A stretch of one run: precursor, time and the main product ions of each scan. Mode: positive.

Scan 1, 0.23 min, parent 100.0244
57.9353 3
58.9331 19
58.9983 16
59.9307 8
59.9410 44
75.9357 4
77.0086 12
82.0139 21
88.0044 7
89.0015 5
93.9460 2
95.0190 3
97.0096 4
100.0244 100

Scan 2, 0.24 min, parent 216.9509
80.9480 100
84.9598 23
90.9767 22
134.9278 5
136.9041 6
152.9383 21
157.0263 50
158.0297 5
193.9469 6
194.9441 37
216.9499 8

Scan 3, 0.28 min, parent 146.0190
55.9348 6
72.9375 9
84.9595 5
86.0602 4
87.0441 6
88.9686 11
90.9477 8
97.0077 11
100.0243 6
104.0087 4
113.9636 13
121.9661 6
122.0193 100
123.0225 5
123.9646 5
124.0149 5
128.0196 9
128.9508 37
130.9820 8
141.0139 4
146.0191 14

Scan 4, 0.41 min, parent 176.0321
61.0139 7
97.0076 9
106.9920 37
116.9631 8
125.0027 47
149.0450 36
153.0167 21
167.0555 70
169.0347 58
171.0263 100
173.0064 20

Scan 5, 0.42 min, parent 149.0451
71.9298 22
72.9374 22
73.0472 5
89.9400 68
90.9034 24
90.9476 11
91.0575 14
93.0368 4
97.0075 6
99.0033 6
107.9505 87
113.9638 13
116.9721 5
121.0289 14
122.0193 20
125.9611 85
130.0291 27
130.9666 100
131.0324 6
131.9301 19
149.0453 42

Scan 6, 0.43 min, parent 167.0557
84.9599 100
102.9704 14
120.9810 5
125.9644 6
142.9669 5
143.9973 4
149.0450 10
167.0556 32

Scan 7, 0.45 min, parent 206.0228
84.9598 17
116.0526 4
136.9535 4
173.0222 13
183.0063 100
184.9855 31
189.0438 13
206.0225 5

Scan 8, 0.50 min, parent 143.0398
78.9973 6
84.9599 35
97.0077 24
102.0131 9
102.9704 7
120.0237 100

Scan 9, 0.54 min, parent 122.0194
60.9870 1
62.9295 2
78.9973 6
79.0182 4
80.9454 1
84.9599 2
97.0078 22
99.0034 4
100.0245 3
104.0088 2
116.9661 3
120.0235 2
122.0194 100

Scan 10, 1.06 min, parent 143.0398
78.9973 5
84.9599 41
97.0078 22
102.0133 7
102.9704 7
120.0238 100

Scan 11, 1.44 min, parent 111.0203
70.9422 100
83.0604 4
87.0042 23
88.9524 38
106.9633 6

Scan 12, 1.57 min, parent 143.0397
78.9973 7
84.9599 35
97.0077 21
102.0131 8
102.9704 7
120.0237 100

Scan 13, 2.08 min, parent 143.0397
78.9973 4
84.9599 27
97.0078 21
102.0131 8
102.9704 5
120.0237 100

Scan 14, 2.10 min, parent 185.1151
84.9599 100
102.9702 15
125.9866 6
143.9972 12
185.1155 36

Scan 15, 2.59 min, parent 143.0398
78.9972 6
84.9599 21
97.0077 23
102.0131 9
120.0237 100

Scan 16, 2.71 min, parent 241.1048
181.0473 24
241.1047 100

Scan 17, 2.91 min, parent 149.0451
73.0471 19
75.0263 14
89.9399 5
91.0575 40
93.0367 22
97.0075 2
107.9504 4
121.0285 4
122.0192 2
125.9611 4
130.0291 4
130.9667 5
133.0132 2
149.0450 100

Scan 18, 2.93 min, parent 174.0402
122.0193 12
150.0142 10
150.9739 10
151.0244 29
168.9839 34
169.0348 100
170.0351 6

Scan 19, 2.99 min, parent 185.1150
84.9599 100
102.9703 13
120.9648 5
143.9971 17
162.0072 14
185.1152 96

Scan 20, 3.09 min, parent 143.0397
78.9973 6
79.0181 11
84.9599 14
88.0232 5
97.0077 23
102.0131 8
120.0237 100

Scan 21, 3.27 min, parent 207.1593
84.9599 100
102.9703 18
120.9812 6
125.9863 21
143.9970 30
184.9694 5

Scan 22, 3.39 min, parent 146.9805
64.9277 21
91.0540 4
97.0075 19
102.9892 4
105.9539 15
119.0855 14
122.0194 35
123.0227 12
123.9646 100
124.0152 77
128.9507 13
130.0287 14
142.0257 4

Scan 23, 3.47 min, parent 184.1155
60.9582 27
61.0107 8
77.0056 5
79.0213 14
81.0701 22
84.9599 100
93.0368 17
95.0159 30
101.9497 6
101.9842 8
102.9703 17
118.9675 4
125.9859 4
161.0992 22
162.0071 6

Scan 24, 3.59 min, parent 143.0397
60.9581 5
70.0130 6
78.9971 5
79.0181 21
84.9598 14
88.0232 8
97.0077 22
102.0131 9
120.0237 100

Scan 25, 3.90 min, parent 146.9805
64.9276 15
97.0076 14
105.9541 9
122.0197 17
123.0225 10
123.9645 100
124.0151 72
130.0288 9
146.9802 5

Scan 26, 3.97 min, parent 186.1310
53.0356 10
56.9654 12
61.0109 24
75.0261 13
77.0057 16
79.0211 47
81.0009 12
83.0858 12
84.9598 65
88.0215 81
93.0367 63
95.0157 24
125.1292 10
145.1040 22
163.1151 100

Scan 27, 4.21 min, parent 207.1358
84.9599 100
102.9702 16
120.9810 4
125.9863 17
143.9969 26
207.1358 5

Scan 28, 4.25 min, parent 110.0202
67.0546 5
69.0451 5
77.9990 12
87.0042 100
96.0092 8

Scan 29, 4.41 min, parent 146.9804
64.9277 21
97.0080 5
105.9539 8
122.0195 12
123.0229 7
123.9645 100
124.0150 50
130.0291 5

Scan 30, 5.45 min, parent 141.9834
56.9653 8
59.9308 9
60.9581 10
70.0129 21
72.9373 12
75.1001 6
78.9972 4
79.0181 100
88.0232 42
90.9477 6
97.0077 12
100.9566 4
102.0131 7
113.9637 12
118.9675 69
120.0237 77

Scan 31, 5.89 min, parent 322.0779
281.0511 10
283.0301 13
299.0614 100
300.0618 14

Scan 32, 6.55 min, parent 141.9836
56.9654 11
59.9308 6
60.9582 5
70.0130 26
72.9375 8
79.0181 100
88.0233 47
97.0080 5
113.9637 6
118.9675 48
120.0237 21

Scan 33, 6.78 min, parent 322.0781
281.0498 11
283.0302 13
299.0616 100
300.0621 16

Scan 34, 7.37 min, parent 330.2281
153.0038 20
155.0191 18
171.0139 100
172.0139 4
223.1189 5
239.1125 34
307.2116 12

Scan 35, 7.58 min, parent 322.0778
281.0514 13
283.0302 13
299.0614 100
300.0621 7

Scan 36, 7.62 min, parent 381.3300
62.0373 5
125.9013 6
129.0484 14
138.9841 6
145.0423 26
381.3293 100

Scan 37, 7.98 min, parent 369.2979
86.0599 6
96.0725 5
114.0058 7
178.2006 7
194.9191 6
266.8954 6
363.0697 6
369.2985 100

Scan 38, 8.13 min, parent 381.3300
129.0475 17
131.0271 3
145.0430 21
186.2329 2
363.3202 3
365.2995 3
381.3295 100

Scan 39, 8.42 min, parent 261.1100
58.0658 14
152.1512 19
155.9061 17
187.0157 19
196.2085 17
215.8651 17
248.1171 17
254.0710 18
261.1092 100

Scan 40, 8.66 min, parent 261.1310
58.0656 4
84.8778 4
88.9648 4
130.0013 3
186.1503 4
221.9507 4
261.1315 100

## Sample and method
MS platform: Q Exactive
Sample: run type: standard; method: C18 reversed-phase UHPLC, Q Exactive, LC-MS/MS; material: Sigma chemical standard mixture
Project: ONR - Primary - Standards
Repository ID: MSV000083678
